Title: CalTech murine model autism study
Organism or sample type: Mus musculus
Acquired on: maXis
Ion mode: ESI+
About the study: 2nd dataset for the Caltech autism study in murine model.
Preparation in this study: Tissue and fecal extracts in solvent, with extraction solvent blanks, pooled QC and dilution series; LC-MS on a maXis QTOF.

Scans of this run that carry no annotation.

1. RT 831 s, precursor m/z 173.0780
113.0307 [8]
116.9712 [10]
130.0565 [14]
155.8237 [4]
173.0760 [100]

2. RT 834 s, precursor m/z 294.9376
90.9765 [52]
157.9894 [10]
158.9621 [77]
159.9683 [9]
226.7922 [11]
226.9080 [10]
226.9511 [100]
228.0240 [11]
229.9557 [9]
232.0117 [7]
235.1324 [8]
253.0816 [8]
293.1349 [17]
293.2924 [9]

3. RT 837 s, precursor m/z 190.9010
83.0148 [30]
94.0728 [41]
123.9683 [23]
124.0782 [29]
147.9332 [43]
148.9347 [29]
149.0831 [100]
150.1004 [45]
151.0908 [48]
190.9016 [23]

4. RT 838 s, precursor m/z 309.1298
90.9757 [9]
127.0234 [11]
133.9791 [11]
158.9570 [12]
162.9958 [10]
173.0648 [9]
226.9565 [13]
237.1067 [9]
240.9113 [13]
267.0585 [9]
267.1530 [10]
307.1456 [23]
307.2008 [12]
309.1276 [100]

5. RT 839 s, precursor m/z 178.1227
111.0544 [8]
119.0484 [21]
132.9717 [8]
143.9566 [7]
152.1160 [5]
178.1253 [100]

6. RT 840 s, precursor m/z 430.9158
90.9754 [21]
101.0722 [12]
158.9624 [64]
190.8994 [9]
216.1196 [10]
216.9240 [18]
226.9507 [100]
239.9174 [8]
264.9852 [10]
362.9279 [37]
428.3009 [20]
428.3341 [13]
429.2243 [10]
429.3147 [50]

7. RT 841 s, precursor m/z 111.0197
97.0087 [100]
109.0194 [80]

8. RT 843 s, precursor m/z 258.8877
90.9769 [100]
163.9644 [12]
188.1421 [11]
189.1387 [11]
190.0513 [11]
212.1033 [11]
227.0611 [11]
229.8934 [13]
257.0532 [12]
257.0847 [14]
257.1078 [13]
257.1356 [12]
257.1811 [26]
257.2140 [11]

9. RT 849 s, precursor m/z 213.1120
123.0986 [6]
127.0305 [4]
130.0848 [10]
172.0683 [5]
198.1280 [4]
213.1112 [100]

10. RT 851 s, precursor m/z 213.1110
129.0489 [4]
130.0807 [6]
145.0759 [5]
146.0681 [3]
172.0804 [7]
186.1004 [5]
195.1246 [4]
197.1097 [4]
213.1139 [100]

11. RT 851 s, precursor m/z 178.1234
91.0549 [83]
105.0650 [100]
119.0439 [86]
124.0987 [55]
149.1032 [72]
151.0822 [72]

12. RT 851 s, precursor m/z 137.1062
96.0801 [9]
137.1086 [100]

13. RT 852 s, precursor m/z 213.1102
130.0881 [28]
145.0451 [7]
173.1076 [7]
186.1020 [3]
197.1104 [7]
213.1127 [100]

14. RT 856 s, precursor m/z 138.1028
79.0229 [21]
138.1015 [100]

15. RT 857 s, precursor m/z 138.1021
80.9458 [4]
138.1016 [100]

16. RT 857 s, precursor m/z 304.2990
76.0487 [6]
90.9767 [8]
133.9894 [8]
152.0583 [8]
162.9956 [10]
168.0331 [7]
212.2352 [30]
213.2382 [7]
214.7801 [7]
238.9054 [11]
241.0005 [8]
262.9098 [7]
289.0362 [13]
304.2946 [100]

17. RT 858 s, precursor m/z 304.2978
90.9772 [15]
91.0533 [29]
101.0584 [11]
101.0733 [9]
126.9437 [6]
158.9629 [8]
209.1081 [4]
212.2391 [29]
234.8978 [9]
302.3007 [6]
304.2949 [100]

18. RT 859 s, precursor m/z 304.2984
90.9772 [35]
91.0544 [34]
104.0069 [26]
109.0034 [17]
132.9934 [35]
153.0519 [15]
190.0255 [20]
212.2363 [100]
235.0617 [20]
238.9192 [26]
258.0084 [22]
267.2628 [21]
278.0135 [20]
295.9385 [15]

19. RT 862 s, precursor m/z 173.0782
113.0717 [4]
130.0630 [9]
173.0783 [100]

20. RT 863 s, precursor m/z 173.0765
117.0587 [6]
130.0578 [11]
173.0764 [100]

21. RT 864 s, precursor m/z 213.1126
130.0812 [10]
133.0896 [8]
184.9975 [5]
213.1109 [100]

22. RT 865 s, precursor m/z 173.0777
90.9744 [4]
126.1047 [3]
130.0597 [14]
131.0831 [5]
132.9893 [6]
173.0780 [100]

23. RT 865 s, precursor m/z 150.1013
80.9395 [12]
82.9550 [10]
91.0568 [9]
116.9753 [32]
124.0686 [10]
134.0740 [13]
150.1026 [100]

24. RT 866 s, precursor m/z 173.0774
114.0587 [6]
121.0947 [14]
130.0626 [10]
144.0554 [8]
173.0775 [100]

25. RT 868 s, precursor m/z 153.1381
88.0740 [3]
153.1388 [100]

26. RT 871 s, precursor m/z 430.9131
90.9767 [47]
98.9830 [12]
158.9617 [40]
216.9228 [11]
226.9466 [100]
227.9302 [13]
230.9805 [11]
294.9128 [11]
294.9412 [19]
298.8583 [12]
362.9247 [15]
372.1067 [12]
383.9975 [11]
429.3139 [31]

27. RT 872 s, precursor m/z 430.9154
90.9768 [23]
132.0031 [8]
158.9624 [19]
181.0048 [8]
182.8987 [9]
226.9174 [14]
226.9496 [100]
227.9555 [27]
229.8842 [10]
243.0793 [10]
365.0295 [10]
428.3122 [8]
429.2339 [8]
429.2770 [20]

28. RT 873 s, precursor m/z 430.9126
80.9475 [14]
90.9762 [45]
101.0690 [22]
158.9228 [11]
158.9634 [25]
186.9025 [10]
219.1848 [10]
226.9502 [100]
264.1140 [10]
294.9233 [13]
311.2863 [18]
330.1695 [13]
359.1142 [10]
429.2658 [15]

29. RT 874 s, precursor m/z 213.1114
121.0931 [3]
129.0442 [4]
130.0854 [8]
131.0902 [5]
136.0605 [4]
173.0952 [10]
174.1000 [4]
186.1008 [4]
196.9520 [4]
213.1124 [100]

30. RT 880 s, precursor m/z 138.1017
96.9166 [7]
96.9781 [16]
118.0279 [21]
123.9690 [20]
138.1039 [100]

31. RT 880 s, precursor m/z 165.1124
83.0571 [7]
96.0794 [8]
123.0927 [12]
124.0861 [26]
125.0682 [12]
125.0857 [17]
126.0517 [8]
147.0920 [8]
147.9547 [11]
148.0578 [7]
148.0845 [7]
159.8192 [14]
165.1091 [100]

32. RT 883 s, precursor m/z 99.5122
74.9387 [2]
83.9950 [1]
88.0038 [57]
88.0472 [3]
89.0017 [3]
91.0066 [3]
92.9478 [2]
96.0090 [6]
97.0090 [100]
98.0072 [13]

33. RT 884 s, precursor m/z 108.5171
97.9439 [22]
98.0146 [100]
98.9562 [35]
98.9794 [42]
99.0115 [30]
99.1260 [17]
106.0174 [66]

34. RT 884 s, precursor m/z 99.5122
74.9363 [9]
78.9992 [6]
87.0049 [4]
88.0042 [75]
88.9997 [5]
89.9509 [4]
92.9475 [11]
96.0058 [2]
96.9876 [4]
97.0098 [100]
98.0076 [3]

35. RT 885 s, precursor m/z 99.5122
79.0006 [7]
80.9372 [3]
82.0655 [3]
87.0044 [7]
88.0039 [56]
89.0036 [12]
92.9510 [5]
96.9802 [4]
97.0098 [100]
98.0088 [24]

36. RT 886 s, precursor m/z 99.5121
74.9359 [4]
76.9320 [2]
78.9988 [5]
79.0185 [1]
83.9970 [2]
87.0028 [2]
88.0043 [46]
89.0010 [2]
92.9466 [3]
96.0092 [3]
97.0095 [100]
97.9860 [1]
98.0071 [9]

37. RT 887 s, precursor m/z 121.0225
88.0041 [51]
89.0017 [57]
95.0057 [46]
96.9401 [93]
97.0059 [67]
98.0137 [51]
102.0344 [54]
107.0182 [49]
109.0173 [89]
110.9041 [48]
111.0116 [100]
114.9818 [51]
116.9550 [82]
118.0267 [77]

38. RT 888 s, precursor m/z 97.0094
85.0040 [12]
86.0049 [18]
86.9912 [15]
87.0047 [100]
88.0061 [18]
88.9480 [20]
92.9486 [26]
92.9991 [17]
94.0114 [31]
97.0110 [60]

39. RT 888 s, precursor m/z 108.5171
78.0001 [15]
81.9981 [7]
86.0072 [43]
87.0038 [100]
95.0105 [40]
96.0093 [61]
96.9341 [5]
97.0111 [7]
98.0137 [85]
98.0443 [4]
98.9498 [5]
105.0154 [12]
106.0126 [7]
107.0010 [5]

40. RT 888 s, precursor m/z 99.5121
77.9971 [6]
78.9987 [6]
87.0046 [37]
88.0041 [42]
89.0019 [3]
89.9500 [1]
90.9467 [5]
92.9488 [4]
92.9803 [1]
92.9966 [2]
95.0075 [2]
96.0093 [42]
97.0090 [100]
98.0065 [16]

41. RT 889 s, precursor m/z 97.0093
78.0001 [15]
86.0057 [15]
87.0042 [100]
88.0040 [7]
88.9527 [8]
90.0767 [8]
90.9491 [8]
93.9562 [8]
95.0144 [24]

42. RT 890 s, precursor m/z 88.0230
76.9909 [3]
77.0004 [5]
77.0145 [4]
77.0302 [5]
77.9982 [25]
83.8892 [6]
86.0072 [100]

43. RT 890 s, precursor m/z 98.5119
77.9993 [9]
78.9984 [1]
83.0009 [2]
86.0061 [11]
87.0035 [93]
88.0051 [6]
90.9474 [5]
95.0091 [4]
96.0093 [100]
96.0544 [1]
97.0094 [11]

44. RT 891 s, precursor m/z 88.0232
77.9986 [27]
82.9917 [5]
86.0064 [100]
86.1101 [2]

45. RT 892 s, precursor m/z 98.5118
77.9989 [9]
86.0068 [6]
87.0043 [100]
88.0031 [2]
90.0083 [2]
90.9473 [4]
95.0103 [4]
96.0089 [85]
97.0100 [5]

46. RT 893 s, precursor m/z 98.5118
77.9990 [8]
82.9965 [1]
86.0056 [8]
86.9531 [2]
87.0043 [100]
90.0076 [2]
90.9461 [3]
95.0110 [9]
96.0089 [80]
97.0097 [5]

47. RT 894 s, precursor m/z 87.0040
77.9981 [9]
85.0088 [11]
87.0041 [100]

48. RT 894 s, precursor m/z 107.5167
77.0023 [17]
79.0161 [15]
86.0060 [100]
87.0022 [17]
88.9516 [19]
90.9463 [25]
93.0208 [33]
97.9847 [14]
98.9440 [12]
99.1137 [12]
100.9428 [9]
105.0379 [16]
105.9991 [28]

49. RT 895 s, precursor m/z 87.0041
77.9933 [6]
82.9966 [6]
87.0044 [100]

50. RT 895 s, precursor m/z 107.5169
77.0006 [43]
79.0241 [7]
80.9451 [21]
82.0011 [15]
84.0151 [12]
86.0066 [100]
87.9899 [12]
88.0448 [16]
88.9516 [14]
95.0107 [90]
96.0096 [26]
97.9519 [17]
104.9952 [12]
105.9991 [9]

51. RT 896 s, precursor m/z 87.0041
86.0081 [54]
86.0959 [7]
86.9630 [6]
87.0045 [100]

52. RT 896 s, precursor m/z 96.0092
77.0008 [65]
81.0421 [77]
85.0095 [74]
86.0084 [74]
87.0059 [67]
90.9457 [100]
92.0430 [67]
94.0126 [56]
96.0106 [63]

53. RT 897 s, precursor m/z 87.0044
74.9380 [2]
77.9995 [8]
78.0678 [1]
79.0138 [1]
81.9375 [1]
82.9994 [1]
84.9597 [7]
87.0045 [100]

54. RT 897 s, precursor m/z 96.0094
77.0016 [4]
77.9986 [11]
82.0005 [1]
86.0068 [32]
87.0046 [100]
87.1025 [1]
88.9522 [3]
90.9465 [11]
96.0095 [41]

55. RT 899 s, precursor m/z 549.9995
95.0105 [5]
113.9638 [5]
115.9580 [13]
133.9705 [21]
525.9936 [8]
526.9926 [100]
527.4901 [14]
527.9919 [5]
537.5132 [8]
538.4998 [79]
538.9988 [40]
539.4972 [9]
539.9996 [4]
545.9557 [4]

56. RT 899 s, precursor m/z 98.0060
77.9990 [9]
86.0065 [3]
87.0044 [100]
88.0047 [3]
90.9477 [8]
95.0113 [1]
96.0093 [53]

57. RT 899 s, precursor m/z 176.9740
79.0216 [35]
84.9599 [28]
90.9491 [30]
91.0534 [31]
97.9685 [20]
108.9629 [18]
113.9645 [26]
115.9762 [21]
132.9620 [25]
134.9542 [100]
149.9845 [19]
150.9523 [21]
152.9677 [56]
159.9655 [36]

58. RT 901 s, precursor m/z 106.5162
74.9906 [28]
83.9780 [25]
86.0056 [100]
86.9986 [35]
88.9588 [25]
88.9758 [41]
90.9504 [39]
94.0101 [28]
95.0106 [47]
95.9559 [23]
96.0080 [27]
96.0237 [24]
103.0212 [58]
104.9521 [25]

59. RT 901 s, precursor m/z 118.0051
85.9469 [23]
90.9483 [22]
92.9489 [39]
96.0106 [28]
97.9690 [35]
98.9870 [20]
106.9921 [34]
107.9978 [21]
108.9567 [20]
110.9595 [28]
113.9635 [41]
114.9638 [22]
115.9641 [100]
116.0692 [21]
